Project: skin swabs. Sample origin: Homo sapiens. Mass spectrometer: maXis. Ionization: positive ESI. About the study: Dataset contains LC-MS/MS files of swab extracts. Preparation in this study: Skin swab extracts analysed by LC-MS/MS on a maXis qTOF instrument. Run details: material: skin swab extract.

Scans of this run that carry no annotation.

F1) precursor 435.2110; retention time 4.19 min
mz_values: [228.1256,213.1308,265.1648,223.1638,415.2279,357.1701,339.1552,281.1579,321.1547,432.2997,358.1801,415.1644,133.0874,293.1542,283.1452,306.2155,113.9842,221.1430]
intensity_values: [100,59,54,42,41,37,33,32,31,31,31,30,30,29,27,27,27,26]

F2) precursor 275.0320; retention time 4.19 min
mz_values: [158.9728,275.0321,273.2512,212.2318,102.0941,203.0865,213.1994,259.1024,157.0567,159.9804,242.0827,259.2080]
intensity_values: [100,33,29,26,26,23,21,18,15,15,12,9]

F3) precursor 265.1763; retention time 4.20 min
mz_values: [226.2151,185.0927,171.1093,183.1754,95.0852,252.0493,170.1071,119.0841,246.1498,184.1780,139.9018,228.2166,184.1341,174.1026,85.1006,227.2206,247.2452,229.1220]
intensity_values: [100,40,31,22,9,8,8,7,7,7,6,6,5,5,5,4,4,4]

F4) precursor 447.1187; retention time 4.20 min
mz_values: [237.0776,429.1196,385.0898,341.0654,238.0768,193.0467,80.0546,271.0671,191.1334,430.1202,149.0117,83.0466,386.0913,228.1070,314.0768,177.1174,239.1354,297.0505]
intensity_values: [100,51,46,25,21,11,9,8,7,7,6,6,6,6,6,6,6,6]

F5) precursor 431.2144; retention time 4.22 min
mz_values: [228.1143,273.1131,315.1310,363.1931,395.1722,199.1451,85.0395,362.2405,182.0907,150.0598,353.3219,183.1083,305.1130,229.1226,317.1528,390.2228,225.1105,303.1359]
intensity_values: [100,78,75,73,68,65,62,59,58,53,52,49,48,47,46,46,41,41]

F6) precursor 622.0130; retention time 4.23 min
mz_values: [619.4694,227.9263,124.0787,477.9857,199.1256,147.1004,428.2589,606.2365,510.7833,606.2949,499.2364,270.9856,288.9290,521.0135,177.1222,288.9807,618.4895,216.1333]
intensity_values: [100,96,79,76,73,63,63,62,58,58,57,56,53,53,53,52,51,51]

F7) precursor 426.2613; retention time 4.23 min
mz_values: [161.1164,242.1528,289.1673,208.0899,424.2495,155.0735,117.0919,322.0472,293.1475,189.1308,215.1613,277.0993,272.0963,409.2399,103.0742,244.0834,409.2725,409.8766]
intensity_values: [100,28,23,21,20,20,19,19,15,14,14,14,13,13,13,12,12,8]

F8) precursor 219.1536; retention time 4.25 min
mz_values: [127.1114,201.1481,202.1520,145.1216,128.1140]
intensity_values: [100,98,13,9,5]

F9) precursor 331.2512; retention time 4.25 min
mz_values: [212.2014,331.2561,213.2016,157.9881,248.1601,131.0815,305.1996,313.1980,329.1754,241.1975,269.1884,135.1225,149.0949,329.2083,179.1037,307.1242]
intensity_values: [100,52,26,6,6,6,6,6,6,6,5,5,5,5,4,4]

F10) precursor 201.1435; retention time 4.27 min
mz_values: [127.1115,109.0990,103.0628,184.0939,181.9885]
intensity_values: [100,32,28,18,12]

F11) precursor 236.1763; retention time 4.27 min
mz_values: [170.1298,201.1474,219.1582,127.1079,171.1351,125.0658,202.1513,107.0920,125.0900,108.0517,145.1227,147.1137,168.1355,95.0601,127.0823,191.1363,183.1692,130.9964]
intensity_values: [100,70,69,14,14,14,14,9,8,8,8,8,7,7,7,7,6,6]

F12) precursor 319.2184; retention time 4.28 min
mz_values: [273.2237,301.2201,255.2102,203.1820,129.0897,277.1817,301.1682,185.1323,191.1438,263.1637,231.1709,133.0836,195.1166,153.1236,214.1644,199.1354,271.1890,133.1019]
intensity_values: [100,74,49,34,33,31,21,18,18,16,16,15,14,14,14,13,13,13]

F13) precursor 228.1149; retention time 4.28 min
mz_values: [228.1171,163.5619,226.4475]
intensity_values: [100,14,10]

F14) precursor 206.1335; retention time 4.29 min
mz_values: [188.1263,95.0490,165.1376,76.0744,161.0876,95.0838,138.1272]
intensity_values: [100,55,49,37,37,31,28]

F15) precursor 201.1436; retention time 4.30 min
mz_values: [134.8438,182.9623,156.1415]
intensity_values: [100,77,66]

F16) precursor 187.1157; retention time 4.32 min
mz_values: [187.1178,163.1116,151.1128,158.1193]
intensity_values: [100,37,13,12]

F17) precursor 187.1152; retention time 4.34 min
mz_values: [187.1189,127.0942,164.1157,181.9650,107.0500,163.1150,145.1011,181.2187]
intensity_values: [100,21,10,9,6,5,4,3]

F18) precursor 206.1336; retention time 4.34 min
mz_values: [165.1361,183.1483,102.0545,138.1306,155.9815,188.1315,111.1100,166.1394,170.1159,103.0747,158.9654,95.0852]
intensity_values: [100,60,32,32,29,25,22,19,19,19,15,6]

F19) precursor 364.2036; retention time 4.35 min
mz_values: [316.2091,364.2077,173.0959,93.0697,341.2435,211.1411,345.2564,162.1100,318.9503,329.2536,233.1614,105.0667,317.2034,359.2363,333.2057,235.1524,255.1684,303.9296]
intensity_values: [100,48,37,36,35,33,31,28,26,25,24,24,23,23,22,21,21,21]

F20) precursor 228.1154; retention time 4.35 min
mz_values: [187.1206,190.1759,210.1646,193.1561,189.1329,215.1384]
intensity_values: [100,63,51,34,18,11]

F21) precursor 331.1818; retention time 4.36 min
mz_values: [203.1057,215.1110,287.2364,229.1156,204.1115,188.0819,157.0612,225.1290,313.1707,171.0897,209.1461,161.1003,175.0285,212.2027,147.1028,145.0602,214.1004,157.0995]
intensity_values: [100,10,9,9,9,8,8,7,7,6,6,6,6,5,5,5,5,5]

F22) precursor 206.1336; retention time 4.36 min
mz_values: [165.1307,188.1252,170.1189,102.0557,111.1160,108.0807,171.1198,152.1059,109.1000]
intensity_values: [100,79,65,64,56,38,30,30,29]

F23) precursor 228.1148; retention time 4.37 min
mz_values: [187.9402,119.0866,181.9508,123.1139,96.1020]
intensity_values: [100,94,78,35,26]

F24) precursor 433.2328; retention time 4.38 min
mz_values: [228.1235,415.2398,229.1177,430.3463,222.9919,414.3003,431.3051,183.1347,237.0754,399.2585,269.1751,185.0735,395.2548,396.1531,362.0986,344.1156,227.1213,193.1314]
intensity_values: [100,33,26,24,23,22,22,20,20,18,17,17,17,17,17,16,15,15]

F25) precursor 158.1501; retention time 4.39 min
mz_values: [158.1540,114.9692]
intensity_values: [100,22]

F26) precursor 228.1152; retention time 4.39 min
mz_values: [175.1463,149.1327,151.9799,83.0828,165.2130,123.1139,210.1423,211.8176]
intensity_values: [100,79,74,72,67,64,62,62]

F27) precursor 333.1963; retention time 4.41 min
mz_values: [303.1942,213.1292,257.1895,331.1943,204.1845,304.2024,187.1063,269.1857,217.1573,316.2072,258.1867,262.0974,157.0976,263.0589,315.2021,201.1641,271.2167,109.0989]
intensity_values: [100,80,55,52,48,42,39,38,37,33,32,32,31,31,30,30,29,28]

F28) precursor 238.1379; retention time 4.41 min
mz_values: [178.1219,138.0908,222.0855,171.1151,177.1134]
intensity_values: [100,11,9,8,7]

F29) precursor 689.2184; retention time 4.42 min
mz_values: [193.0469,606.8044,177.1091,355.1917,395.1939,385.0984,489.2219,630.1606,237.0767,133.0877,299.2142,135.1015,287.1422,474.2734,475.4634,192.0867,567.3009,121.1093]
intensity_values: [100,83,69,66,58,55,52,50,49,45,44,44,44,43,43,42,42,40]

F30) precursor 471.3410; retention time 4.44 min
mz_values: [226.2168,469.3205,171.1115,238.1427,237.0701,226.2451,191.1799,416.8936,221.1547,127.0755,127.0864,417.1875,89.0619,329.1991,155.0662,433.8254,197.0915,372.2313]
intensity_values: [100,41,39,31,29,26,25,25,25,24,23,23,23,23,22,22,21,21]
